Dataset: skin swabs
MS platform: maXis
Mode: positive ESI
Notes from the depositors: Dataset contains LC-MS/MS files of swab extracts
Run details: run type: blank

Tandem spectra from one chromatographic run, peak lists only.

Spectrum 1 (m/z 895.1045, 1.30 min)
236.981 10%
272.876 13%
441.994 18%
543.988 10%
557.691 14%
631.106 17%
635.972 20%
655.976 18%
676.919 12%
676.990 19%
724.744 16%
735.586 9%
765.950 15%
807.869 10%
808.006 81%
809.010 12%
810.015 9%
811.451 8%
826.934 10%
850.060 100%
851.079 25%
852.089 17%

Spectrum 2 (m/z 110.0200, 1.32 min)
87.005 29%
89.507 97%
90.523 19%
90.950 15%
98.512 100%
110.020 73%

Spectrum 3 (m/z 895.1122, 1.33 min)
233.072 30%
248.918 15%
359.938 15%
368.848 20%
454.748 9%
486.946 23%
493.115 5%
493.959 13%
543.961 24%
604.608 7%
714.899 15%
808.011 100%
808.137 14%
809.013 10%
810.005 14%
850.052 39%
850.967 6%
851.051 16%

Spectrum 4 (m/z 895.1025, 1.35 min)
236.954 11%
317.948 14%
412.907 11%
426.794 22%
451.945 15%
543.978 18%
628.860 10%
630.837 10%
656.008 10%
656.983 6%
676.974 7%
677.990 10%
690.028 4%
695.966 14%
807.987 62%
808.988 4%
814.904 7%
850.041 100%
851.074 21%

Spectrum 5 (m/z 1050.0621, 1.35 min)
129.052 100%
130.052 17%
237.007 12%
332.074 5%
378.942 15%
492.908 11%
528.874 14%
780.732 6%
798.779 5%
898.790 6%
921.998 7%
943.937 9%
1029.969 23%

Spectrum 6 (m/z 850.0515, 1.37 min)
321.934 5%
400.781 5%
411.938 6%
451.955 8%
456.453 8%
481.129 5%
523.959 10%
543.976 7%
563.993 4%
583.980 5%
655.977 8%
675.972 14%
676.007 7%
761.091 8%
788.000 8%
808.005 100%
808.999 27%
809.113 7%
850.044 85%

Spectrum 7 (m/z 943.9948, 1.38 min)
310.844 3%
467.852 7%
599.629 8%
630.731 6%
644.758 7%
665.576 7%
821.255 8%
869.582 7%
886.617 5%
943.995 100%

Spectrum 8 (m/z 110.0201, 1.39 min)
89.508 15%
90.309 4%
90.524 29%
98.513 100%
110.018 28%

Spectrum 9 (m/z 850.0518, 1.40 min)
216.945 8%
228.127 6%
248.908 8%
319.928 5%
338.955 5%
411.937 6%
431.946 11%
451.964 6%
543.957 5%
552.023 7%
563.953 11%
630.618 5%
675.985 15%
695.995 9%
713.981 6%
788.000 7%
807.886 5%
808.003 100%
808.997 15%
809.067 6%
809.998 7%
850.045 29%

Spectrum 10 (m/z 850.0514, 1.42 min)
228.939 5%
246.917 5%
337.941 4%
408.992 4%
409.938 5%
411.932 5%
431.944 4%
451.945 9%
563.969 6%
675.970 5%
807.429 6%
807.896 4%
808.002 100%
809.008 32%
850.053 30%

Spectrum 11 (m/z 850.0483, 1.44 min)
225.926 4%
245.932 4%
247.001 9%
256.973 5%
314.747 5%
339.936 6%
348.970 6%
349.981 5%
350.007 4%
368.888 5%
370.964 7%
409.960 4%
474.749 4%
636.421 5%
657.007 4%
675.994 15%
677.008 8%
701.672 5%
790.184 6%
808.003 100%
809.013 14%
850.044 41%

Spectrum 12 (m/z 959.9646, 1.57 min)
209.092 23%
339.241 18%
547.824 19%
662.712 4%
676.719 16%
732.950 23%
852.834 4%
957.992 28%
958.075 14%
958.127 4%
959.975 100%

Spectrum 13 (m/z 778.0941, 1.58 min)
175.989 11%
243.947 17%
256.971 16%
282.831 13%
368.968 12%
389.960 6%
429.952 17%
474.946 14%
479.974 10%
492.843 14%
560.744 6%
658.864 14%
669.788 13%
673.965 11%
683.785 12%
693.990 100%
694.185 12%
700.236 15%
720.807 8%
736.061 15%
736.108 11%
743.137 13%

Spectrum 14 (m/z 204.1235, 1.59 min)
145.926 31%
158.119 17%
172.037 25%
173.924 40%
174.098 6%
175.069 21%
186.115 41%
188.121 17%
204.126 100%

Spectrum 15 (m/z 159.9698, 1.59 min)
97.972 73%
141.958 100%
143.108 27%
159.967 66%

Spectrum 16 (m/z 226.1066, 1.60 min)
96.995 24%
97.062 11%
100.932 24%
143.934 31%
166.951 5%
167.175 34%
178.981 33%
181.156 24%
193.090 34%
226.107 100%

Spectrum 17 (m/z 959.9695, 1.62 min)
307.180 20%
319.930 13%
345.957 23%
462.726 10%
555.728 9%
601.968 20%
603.690 10%
621.955 13%
699.657 11%
700.693 22%
791.404 7%
825.978 18%
833.571 17%
847.917 16%
855.092 3%
855.753 19%
857.782 13%
922.004 18%
958.001 12%
959.967 100%

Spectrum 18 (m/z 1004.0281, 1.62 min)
298.035 10%
329.250 15%
659.737 10%
670.449 7%
673.757 15%
679.947 10%
902.913 8%
921.982 5%
923.007 15%
943.739 10%
943.993 100%
944.988 30%
946.029 9%
957.800 17%
957.969 8%
958.992 8%

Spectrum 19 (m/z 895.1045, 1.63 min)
302.933 17%
359.947 28%
381.303 19%
399.986 14%
471.967 20%
475.186 17%
644.021 15%
655.955 17%
655.986 17%
671.703 25%
675.987 13%
676.972 14%
695.983 20%
752.675 15%
758.835 19%
780.799 25%
808.000 100%
808.198 25%
809.012 77%
831.705 18%
850.047 58%
851.048 28%

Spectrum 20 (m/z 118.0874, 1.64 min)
116.972 11%
118.037 11%
118.084 100%
118.120 3%

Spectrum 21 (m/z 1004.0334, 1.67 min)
83.022 12%
85.086 18%
350.986 16%
381.776 8%
454.868 21%
617.752 4%
659.780 9%
848.827 13%
924.838 4%
943.996 100%
944.978 34%
945.678 13%
949.469 4%
957.988 9%
962.867 6%

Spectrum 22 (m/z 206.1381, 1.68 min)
80.956 22%
163.937 23%
186.955 11%
187.112 19%
188.131 11%
206.142 100%

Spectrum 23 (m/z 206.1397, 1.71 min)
76.074 23%
114.948 15%
114.972 12%
145.929 12%
172.103 11%
174.121 17%
182.989 6%
186.948 4%
187.113 9%
187.960 19%
188.126 16%
206.141 100%

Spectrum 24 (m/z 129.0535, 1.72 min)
88.952 21%
129.051 100%

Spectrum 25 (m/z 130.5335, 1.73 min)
111.019 44%
111.965 55%
113.078 25%
113.965 100%

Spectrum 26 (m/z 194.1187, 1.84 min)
111.967 26%
194.117 100%

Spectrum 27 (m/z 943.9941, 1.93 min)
224.083 13%
229.126 11%
452.845 7%
458.890 6%
526.801 3%
611.610 9%
666.881 4%
714.840 2%
751.921 4%
794.719 7%
943.996 100%

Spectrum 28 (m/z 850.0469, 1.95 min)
75.924 8%
215.963 8%
226.108 5%
289.113 10%
299.935 8%
319.939 6%
320.979 7%
359.949 14%
363.253 6%
411.940 10%
543.963 8%
594.020 5%
594.994 6%
636.001 5%
675.975 14%
808.004 100%
808.131 5%
808.989 20%
811.521 5%
812.245 7%
815.675 6%
850.039 23%

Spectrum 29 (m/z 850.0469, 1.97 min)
243.942 8%
299.932 5%
319.933 5%
348.975 5%
349.937 4%
426.767 5%
451.963 7%
460.987 7%
471.946 4%
523.957 4%
543.965 9%
564.974 7%
583.962 5%
630.820 7%
642.626 7%
655.956 6%
667.549 8%
675.987 20%
676.986 5%
808.004 100%
808.113 5%
808.995 21%

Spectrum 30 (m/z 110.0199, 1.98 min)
79.017 15%
89.506 20%
90.007 9%
98.512 100%
110.019 56%

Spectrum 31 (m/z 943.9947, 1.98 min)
369.412 10%
372.934 6%
642.577 9%
838.497 2%
844.726 6%
867.810 3%
884.524 5%
885.752 9%
905.868 6%
943.991 100%

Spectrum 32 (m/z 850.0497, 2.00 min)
176.988 8%
225.936 7%
237.942 8%
245.953 14%
248.936 10%
340.906 9%
348.979 11%
354.775 7%
391.870 5%
411.937 7%
452.935 6%
484.003 7%
571.894 8%
583.968 7%
675.976 5%
685.310 10%
708.714 8%
808.002 100%
808.070 10%
808.183 6%
809.000 13%
850.048 51%

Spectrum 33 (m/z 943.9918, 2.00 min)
150.055 12%
178.993 9%
275.983 8%
344.852 8%
352.997 6%
397.090 7%
442.862 5%
513.082 9%
523.923 6%
622.057 11%
716.038 12%
741.911 4%
743.755 12%
826.805 4%
864.974 6%
866.794 6%
870.883 9%
943.985 100%

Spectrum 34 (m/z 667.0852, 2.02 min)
170.970 6%
227.937 5%
227.982 4%
230.064 7%
267.938 7%
269.930 5%
289.949 5%
309.947 4%
331.956 11%
334.937 5%
349.967 4%
395.973 4%
460.869 9%
477.988 8%
498.014 4%
558.013 5%
591.650 5%
619.547 8%
621.950 6%
622.031 100%
623.036 17%
648.047 5%

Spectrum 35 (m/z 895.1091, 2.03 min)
115.037 11%
170.079 16%
340.914 7%
421.766 13%
482.987 5%
563.958 9%
620.679 5%
636.593 9%
655.977 5%
675.969 6%
676.017 8%
696.347 7%
696.969 6%
753.564 7%
807.992 100%
808.060 14%
808.984 12%
809.035 8%
850.066 22%
888.570 5%

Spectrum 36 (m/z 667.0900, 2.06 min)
215.988 7%
227.914 6%
236.937 5%
269.925 6%
288.927 8%
290.927 5%
300.036 5%
336.948 5%
337.824 7%
349.961 8%
351.953 6%
394.970 5%
413.977 5%
451.932 7%
494.005 6%
540.004 13%
567.362 8%
621.917 9%
622.029 100%
622.138 16%
623.034 33%
624.031 6%

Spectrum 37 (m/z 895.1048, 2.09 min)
318.001 25%
335.951 39%
406.925 26%
429.956 31%
543.946 24%
563.971 17%
584.991 23%
675.981 41%
696.002 28%
706.951 17%
741.571 22%
745.553 14%
785.956 16%
808.005 100%
808.911 5%
808.983 21%
809.029 19%
810.026 7%
850.029 37%
850.063 70%
853.055 17%

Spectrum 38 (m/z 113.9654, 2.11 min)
113.964 100%
114.090 15%

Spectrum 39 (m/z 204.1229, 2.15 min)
76.079 13%
87.047 20%
157.056 18%
163.948 13%
174.098 14%
186.111 11%
186.951 12%
204.126 100%

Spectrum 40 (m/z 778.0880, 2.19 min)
157.087 11%
225.938 8%
276.960 11%
358.944 10%
416.747 13%
449.964 23%
458.945 20%
554.725 8%
573.897 9%
667.119 11%
668.717 8%
693.893 9%
693.990 100%
694.473 20%
694.998 24%
697.822 9%
715.849 7%
727.790 7%
736.025 27%
737.017 9%
749.501 7%
778.093 12%

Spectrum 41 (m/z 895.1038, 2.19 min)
175.984 18%
245.939 11%
339.930 6%
398.811 27%
414.944 10%
432.797 15%
457.950 13%
575.730 15%
656.434 8%
675.976 21%
714.631 8%
750.670 12%
803.780 10%
808.007 100%
808.795 15%
808.977 19%
809.092 19%
812.565 5%
833.771 19%
850.045 65%

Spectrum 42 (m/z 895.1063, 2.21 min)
222.984 16%
226.100 19%
236.960 10%
405.796 15%
451.949 9%
456.937 17%
590.823 9%
646.759 24%
663.573 14%
704.689 11%
737.814 14%
777.874 19%
795.524 13%
797.603 17%
807.996 100%
849.878 15%
850.051 43%
850.126 10%
850.963 13%
851.061 15%
852.066 15%
888.915 9%

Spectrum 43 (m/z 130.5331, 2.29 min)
98.906 12%
99.010 86%
111.017 89%
113.062 85%
113.963 100%

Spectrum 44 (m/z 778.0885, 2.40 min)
196.097 29%
245.953 9%
267.989 12%
337.947 27%
365.108 15%
388.985 12%
449.991 16%
470.013 20%
479.978 15%
575.950 11%
608.702 13%
653.847 10%
664.681 16%
693.990 100%
694.051 15%
694.972 11%
695.979 9%
701.121 16%
731.673 13%
736.042 11%
736.091 12%
778.085 70%

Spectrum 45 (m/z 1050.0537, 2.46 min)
129.005 12%
129.051 100%
229.120 14%
374.046 8%
503.216 5%
512.791 7%
513.881 6%
624.564 12%
643.996 5%
700.172 10%
782.624 5%
849.440 5%
905.892 6%
944.002 11%
945.985 10%
997.983 11%
1046.983 7%

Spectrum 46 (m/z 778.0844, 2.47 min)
208.924 15%
215.966 27%
278.931 22%
320.916 27%
380.910 16%
449.945 19%
465.889 17%
469.966 10%
546.202 13%
581.976 19%
589.583 17%
623.923 26%
668.575 13%
693.982 100%
694.991 19%
695.678 12%
696.000 17%
735.580 9%
736.025 45%
739.925 11%
750.628 14%
778.088 67%

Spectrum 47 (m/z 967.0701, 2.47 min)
677.974 9%
789.995 12%
922.011 100%
923.008 21%

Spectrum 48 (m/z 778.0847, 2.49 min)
167.002 12%
245.938 15%
276.158 11%
286.148 6%
297.931 10%
307.014 6%
317.108 13%
357.848 13%
449.801 13%
449.957 9%
496.085 10%
562.994 17%
581.971 7%
637.152 11%
664.595 12%
693.932 10%
693.996 100%
694.988 11%
701.821 8%
736.027 11%
738.033 6%
744.153 7%

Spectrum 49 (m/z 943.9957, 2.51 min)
310.675 3%
376.996 12%
446.666 22%
467.405 20%
470.848 15%
471.780 15%
476.095 16%
498.923 13%
547.735 19%
586.746 16%
659.839 10%
663.567 4%
824.818 3%
940.029 16%
943.985 100%

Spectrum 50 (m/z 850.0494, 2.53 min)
208.096 6%
238.948 7%
276.969 7%
325.990 4%
328.974 4%
359.939 4%
381.945 5%
411.937 4%
455.939 5%
523.953 6%
543.964 5%
544.959 8%
563.966 5%
631.941 4%
655.981 4%
675.979 9%
724.694 4%
802.010 5%
808.002 100%
809.014 18%
850.044 25%

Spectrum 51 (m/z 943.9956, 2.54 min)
170.076 12%
216.919 19%
323.924 11%
367.882 9%
392.958 8%
396.230 7%
415.985 10%
453.822 6%
487.868 6%
556.685 7%
598.085 3%
601.483 5%
618.662 9%
675.571 9%
687.831 14%
688.973 5%
690.551 5%
726.719 7%
728.742 7%
753.697 8%
798.950 5%
943.988 100%

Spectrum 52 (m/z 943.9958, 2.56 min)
273.011 47%
301.061 72%
414.003 46%
424.819 60%
436.758 100%
473.896 64%
525.282 79%
535.735 61%
553.599 49%
605.692 49%
626.657 67%
686.223 65%
717.651 35%
728.594 88%
729.533 55%
746.685 39%
748.487 39%
797.658 45%
816.001 42%
902.577 22%

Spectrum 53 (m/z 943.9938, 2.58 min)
496.879 12%
527.117 13%
537.761 4%
542.692 6%
572.663 5%
594.918 11%
616.728 5%
637.745 8%
652.872 4%
686.731 6%
772.760 10%
799.941 11%
865.741 7%
894.013 8%
943.994 100%

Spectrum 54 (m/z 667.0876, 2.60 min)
142.918 9%
164.921 11%
267.944 10%
305.032 7%
324.912 10%
331.944 14%
333.958 9%
335.348 6%
337.995 12%
356.183 11%
358.952 11%
395.967 13%
412.016 7%
413.977 7%
489.085 8%
539.987 7%
540.025 7%
558.023 18%
622.028 100%
623.024 21%
634.897 8%
644.838 7%

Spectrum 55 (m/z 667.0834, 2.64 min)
226.915 10%
226.974 6%
289.933 8%
353.994 5%
434.009 7%
450.037 5%
475.992 5%
477.998 9%
483.993 6%
494.007 5%
509.120 7%
538.013 5%
540.012 12%
541.005 6%
558.040 5%
570.027 5%
610.997 5%
621.956 5%
622.027 100%
623.021 23%
624.024 21%
631.953 6%

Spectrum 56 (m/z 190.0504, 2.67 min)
167.970 24%
172.042 54%
173.045 18%
173.213 5%
190.054 100%

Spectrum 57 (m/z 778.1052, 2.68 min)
228.120 24%
256.118 27%
311.871 13%
350.037 26%
410.022 16%
432.658 16%
449.950 17%
472.766 19%
481.818 21%
482.666 4%
585.795 30%
613.736 23%
663.767 18%
669.702 11%
693.983 100%
694.999 29%
698.892 15%
714.820 23%
736.022 10%

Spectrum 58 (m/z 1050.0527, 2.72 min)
126.052 25%
129.051 100%
129.081 23%
226.103 21%
300.911 12%
397.260 26%
478.738 13%
656.960 10%
670.897 15%
675.797 15%
716.901 26%
757.288 7%
805.774 11%
821.633 11%
867.710 10%
890.838 9%
921.971 12%
922.552 11%
944.213 8%
966.075 8%
975.263 22%
1046.993 15%

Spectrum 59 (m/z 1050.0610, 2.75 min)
129.054 100%
130.062 6%
170.084 16%
196.097 6%
360.967 9%
434.701 6%
443.124 9%
488.759 8%
599.859 11%
726.087 6%
755.728 6%
776.777 5%
780.361 7%
793.690 5%
800.899 9%
815.687 4%
905.985 8%
906.941 11%
935.505 7%
944.998 7%

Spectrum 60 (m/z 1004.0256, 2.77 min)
83.061 17%
266.211 9%
306.811 16%
386.721 10%
410.228 10%
438.957 16%
463.926 8%
497.696 16%
525.809 7%
627.880 11%
721.612 10%
730.808 6%
800.028 7%
817.748 4%
862.311 7%
943.987 100%
945.001 26%

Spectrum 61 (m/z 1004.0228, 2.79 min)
194.080 18%
196.096 12%
209.118 12%
448.260 11%
478.982 10%
488.707 7%
517.916 7%
646.867 8%
651.608 10%
694.737 12%
773.796 6%
779.641 12%
794.637 9%
831.915 7%
910.635 10%
943.917 8%
943.989 100%
944.996 12%
946.023 6%
953.653 11%
957.995 11%
984.990 13%

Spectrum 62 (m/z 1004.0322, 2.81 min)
140.068 15%
234.014 11%
379.194 6%
509.275 5%
537.821 16%
541.835 5%
605.941 8%
696.011 6%
705.558 9%
767.223 6%
781.626 9%
783.800 6%
829.969 6%
897.560 5%
922.021 11%
943.120 8%
943.991 100%
944.989 23%
945.984 6%
949.529 5%
950.773 7%
964.052 4%

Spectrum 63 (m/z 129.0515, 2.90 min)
113.062 36%
129.053 100%
